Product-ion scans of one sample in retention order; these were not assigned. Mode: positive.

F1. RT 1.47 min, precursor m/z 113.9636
90.948	100
108.958	21
113.964	36

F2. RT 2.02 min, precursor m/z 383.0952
139.097	5
383.094	100

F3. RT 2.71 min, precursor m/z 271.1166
80.105	2
93.070	4
99.044	4
113.097	3
123.081	3
125.096	6
127.039	3
135.080	4
165.070	5
175.111	4
183.080	5
193.064	3
211.076	6
221.060	3
229.050	3
235.132	3
243.065	3
271.116	100

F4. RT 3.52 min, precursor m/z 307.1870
81.070	15
85.065	10
93.070	13
95.049	12
95.086	16
97.065	14
99.044	24
105.070	9
107.085	15
109.065	25
111.080	12
115.076	14
119.085	14
121.065	16
121.101	10
123.080	17
125.096	13
131.086	9
133.101	10
135.081	21
137.096	12
145.101	11
149.096	14
159.117	8
161.096	15
163.075	12
163.112	13
165.091	9
173.097	8
179.106	12
181.050	13
193.122	8
271.169	11
289.147	10
289.180	21
307.189	100

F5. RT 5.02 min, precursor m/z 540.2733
81.070	9
90.090	6
93.070	8
95.049	8
95.085	9
97.101	7
99.044	9
107.085	9
113.059	7
121.101	6
125.096	15
127.075	9
127.112	8
133.100	9
143.106	14
147.117	6
149.096	11
149.132	7
151.112	6
153.090	6
161.097	6
191.106	6
233.153	7
303.914	7
540.276	100

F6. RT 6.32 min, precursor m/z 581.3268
83.096	5
89.060	16
91.908	6
125.096	12
127.111	6
133.085	8
162.125	6
163.113	6
211.094	12
227.128	10
393.225	17
398.669	6
437.210	8
515.942	6
581.326	100

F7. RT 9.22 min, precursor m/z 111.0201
88.004	100
97.010	59
106.015	3

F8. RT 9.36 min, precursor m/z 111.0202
88.004	100
97.010	62
100.013	4

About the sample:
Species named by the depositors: Homo sapiens
Acquired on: Q Exactive
Study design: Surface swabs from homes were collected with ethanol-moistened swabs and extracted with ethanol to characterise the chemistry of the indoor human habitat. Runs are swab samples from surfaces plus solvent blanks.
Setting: house
Extract: ethanol
Material: surface swab
Dataset: Homechem LCMS data
